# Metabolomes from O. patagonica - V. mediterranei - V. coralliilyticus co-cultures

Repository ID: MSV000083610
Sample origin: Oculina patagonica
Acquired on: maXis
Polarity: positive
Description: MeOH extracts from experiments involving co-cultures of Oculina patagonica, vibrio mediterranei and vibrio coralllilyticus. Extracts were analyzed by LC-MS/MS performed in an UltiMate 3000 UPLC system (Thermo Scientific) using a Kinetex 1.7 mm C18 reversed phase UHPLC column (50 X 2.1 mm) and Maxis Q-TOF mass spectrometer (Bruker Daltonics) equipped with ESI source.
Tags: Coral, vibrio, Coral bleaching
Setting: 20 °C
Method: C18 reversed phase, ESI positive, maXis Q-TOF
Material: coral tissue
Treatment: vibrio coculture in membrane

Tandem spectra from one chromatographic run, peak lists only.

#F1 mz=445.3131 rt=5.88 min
ProductMz	Abund
187.105	0.12
189.042	0.11
219.114	0.12
233.231	0.11
256.263	0.11
266.114	0.12
266.228	0.10
282.890	0.12
290.881	0.11
291.025	0.10
341.232	0.15
365.133	0.14
383.165	0.10
445.312	1.00

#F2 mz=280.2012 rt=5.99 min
ProductMz	Abund
111.087	0.07
119.071	0.09
119.087	0.08
155.054	0.14
178.080	0.05
195.081	0.12
223.122	0.05
224.126	1.00
225.139	0.11
251.144	0.06

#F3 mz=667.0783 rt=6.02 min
ProductMz	Abund
332.009	0.04
332.180	0.03
393.962	0.03
416.938	0.03
456.132	0.04
477.974	0.03
495.989	0.04
539.990	0.15
558.001	0.05
622.021	1.00
623.024	0.20
624.004	0.03
624.048	0.04
624.066	0.04

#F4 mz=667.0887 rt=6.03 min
ProductMz	Abund
351.960	0.04
393.973	0.05
457.934	0.03
477.986	0.05
480.710	0.03
540.001	0.11
558.017	0.03
622.025	1.00
623.029	0.19

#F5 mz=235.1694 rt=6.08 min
ProductMz	Abund
116.970	0.09
117.072	0.13
123.045	0.18
140.995	0.08
163.068	0.11
173.104	0.07
179.109	0.96
179.140	0.09
180.112	0.11
191.110	0.05
191.151	0.08
194.859	0.07
235.167	1.00

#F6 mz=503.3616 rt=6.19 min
ProductMz	Abund
131.092	0.14
159.061	0.22
210.865	0.14
246.126	0.11
248.969	0.15
276.835	0.10
298.036	0.12
345.145	0.09
351.936	0.13
371.138	0.12
445.144	0.17
461.246	0.10
461.277	0.12
503.360	1.00

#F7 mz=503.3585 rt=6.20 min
ProductMz	Abund
103.053	0.16
109.093	0.11
197.125	0.11
230.856	0.12
255.096	0.12
260.023	0.13
291.306	0.08
338.987	0.14
386.859	0.08
400.029	0.08
405.186	0.11
445.274	0.25
461.189	0.09
503.357	1.00

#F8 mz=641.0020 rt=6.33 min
ProductMz	Abund
281.284	0.19
288.956	0.16
334.300	0.16
339.199	0.19
340.951	0.16
365.141	0.24
443.132	0.25
500.500	0.53
501.523	0.22
518.502	1.00
595.124	0.20
596.680	0.16
602.026	0.40
639.500	0.18

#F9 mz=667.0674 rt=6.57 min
ProductMz	Abund
184.077	0.04
214.181	0.05
245.026	0.04
315.229	0.03
325.225	0.03
415.975	0.03
455.994	0.04
475.135	0.04
540.022	0.12
541.013	0.04
558.038	0.03
575.069	0.03
622.033	1.00
623.043	0.11

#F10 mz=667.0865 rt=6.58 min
ProductMz	Abund
131.008	0.05
144.926	0.06
256.166	0.04
287.982	0.05
356.272	0.04
361.006	0.04
371.986	0.04
384.212	0.08
540.025	0.04
541.484	0.04
602.015	0.07
622.033	1.00
623.008	0.12
623.045	0.14

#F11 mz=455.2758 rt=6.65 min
ProductMz	Abund
157.107	0.05
161.044	0.05
180.046	0.04
264.161	0.04
295.174	0.04
297.981	0.06
315.144	0.04
341.275	0.04
347.194	0.04
355.247	0.06
375.189	0.04
390.247	0.04
423.228	0.04
455.275	1.00

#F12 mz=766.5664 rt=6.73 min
ProductMz	Abund
125.004	0.11
166.064	0.10
184.075	1.00
185.073	0.11
290.988	0.08
400.192	0.09
402.309	0.10
464.365	0.10
466.287	0.10
534.313	0.11
535.781	0.09
584.247	0.10
727.967	0.09
731.266	0.09

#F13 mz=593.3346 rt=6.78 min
ProductMz	Abund
194.936	0.15
198.894	0.08
199.033	0.12
216.004	0.11
324.329	0.08
363.280	0.08
378.327	0.08
423.018	0.10
466.162	0.08
473.283	0.08
479.278	0.08
487.234	0.09
591.373	0.08
593.328	1.00

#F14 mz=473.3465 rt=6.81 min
ProductMz	Abund
183.116	0.06
206.979	0.11
232.987	0.10
251.050	0.15
277.111	0.12
279.149	0.13
309.098	0.10
313.199	0.16
363.150	0.10
387.145	0.13
415.178	0.11
449.241	0.13
471.364	0.11
473.344	1.00

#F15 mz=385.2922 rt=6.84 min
ProductMz	Abund
196.862	0.06
230.883	0.07
252.004	0.07
287.082	0.09
298.120	0.09
303.187	0.10
312.164	0.13
321.083	0.09
360.295	0.14
385.295	1.00

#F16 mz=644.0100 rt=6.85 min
ProductMz	Abund
119.086	0.15
121.107	0.18
161.132	0.19
256.266	0.18
262.256	0.36
263.254	0.19
280.267	0.29
500.480	1.00
501.485	0.24
518.499	0.63
519.499	0.47
586.344	0.15
642.471	0.29
644.008	0.22

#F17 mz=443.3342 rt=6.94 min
ProductMz	Abund
197.052	0.10
252.076	0.09
277.115	0.08
281.102	0.10
341.225	0.09
381.237	0.07
443.333	1.00

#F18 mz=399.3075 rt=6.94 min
ProductMz	Abund
162.102	0.14
166.093	0.10
168.166	0.15
193.018	0.14
221.008	0.11
229.914	0.10
250.022	0.08
265.946	0.12
267.940	0.11
282.850	0.10
283.077	0.17
353.960	0.09
387.204	0.12
399.305	1.00

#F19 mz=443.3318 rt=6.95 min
ProductMz	Abund
186.150	0.05
207.147	0.06
236.076	0.07
239.024	0.06
295.129	0.07
323.890	0.05
327.216	0.05
341.243	0.04
353.308	0.06
361.254	0.08
381.069	0.04
382.172	0.06
441.238	0.06
443.336	1.00

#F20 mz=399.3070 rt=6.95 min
ProductMz	Abund
115.967	0.17
133.971	0.12
171.082	0.15
178.924	0.10
218.133	0.14
245.979	0.12
258.991	0.09
320.027	0.14
332.951	0.18
373.976	0.09
391.976	0.13
395.981	0.11
397.316	0.14
399.304	1.00

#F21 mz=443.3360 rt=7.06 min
ProductMz	Abund
185.081	0.10
193.101	0.09
196.937	0.07
204.982	0.10
262.260	0.05
277.049	0.06
324.219	0.06
334.320	0.06
383.225	0.05
402.163	0.06
443.332	1.00

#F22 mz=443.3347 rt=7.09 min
ProductMz	Abund
127.149	0.07
143.009	0.17
163.080	0.11
173.074	0.10
223.066	0.12
287.141	0.12
311.294	0.09
342.114	0.09
342.265	0.08
410.096	0.09
443.330	1.00

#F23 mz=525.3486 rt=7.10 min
ProductMz	Abund
113.077	0.11
149.103	0.11
155.162	0.11
175.133	0.11
219.019	0.10
231.025	0.15
263.949	0.11
277.187	0.10
287.143	0.11
341.289	0.11
342.316	0.09
383.160	0.11
449.298	0.13
525.351	1.00

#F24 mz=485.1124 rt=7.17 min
ProductMz	Abund
209.027	0.03
223.065	0.03
224.068	0.03
225.042	0.11
226.047	0.05
227.044	0.07
282.052	0.04
283.042	0.04
299.063	0.05
300.059	0.03
301.062	0.15
302.060	0.04
303.056	0.03
485.113	1.00

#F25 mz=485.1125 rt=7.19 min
ProductMz	Abund
207.032	0.04
223.065	0.05
224.065	0.08
225.053	0.14
226.054	0.07
227.037	0.13
267.013	0.04
283.050	0.05
288.007	0.04
299.063	0.09
300.060	0.06
301.059	0.05
303.064	0.06
485.111	1.00

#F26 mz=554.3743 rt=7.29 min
ProductMz	Abund
201.149	0.08
203.995	0.08
285.081	0.09
286.000	0.09
298.133	0.07
331.201	0.08
378.325	0.06
390.260	0.07
429.276	0.08
489.177	0.07
497.287	0.06
505.328	0.06
537.809	0.08
554.369	1.00

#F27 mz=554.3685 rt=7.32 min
ProductMz	Abund
134.017	0.13
184.078	0.13
229.134	0.13
296.149	0.11
310.752	0.10
323.187	0.12
385.199	0.11
389.250	0.17
392.929	0.09
402.969	0.08
446.291	0.08
467.196	0.08
497.275	0.12
554.368	1.00

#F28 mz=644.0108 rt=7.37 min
ProductMz	Abund
97.104	0.10
196.866	0.08
217.079	0.10
262.251	0.19
263.239	0.09
280.268	0.23
500.482	0.58
501.495	0.26
518.487	1.00
519.492	0.24
520.496	0.22
627.885	0.09
642.466	0.13
644.007	0.43

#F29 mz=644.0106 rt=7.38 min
ProductMz	Abund
122.096	0.14
262.253	0.40
263.260	0.25
280.267	0.21
281.266	0.11
500.484	0.50
501.491	0.22
502.486	0.28
518.490	1.00
519.501	0.26
520.499	0.20
624.460	0.12
642.461	0.14
644.013	0.55

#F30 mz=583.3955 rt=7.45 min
ProductMz	Abund
115.071	0.17
117.999	0.18
167.930	0.17
197.041	0.14
239.230	0.15
267.743	0.11
431.804	0.11
453.269	0.10
458.105	0.12
503.026	0.14
558.013	0.31
580.475	0.12
581.332	0.11
583.403	1.00
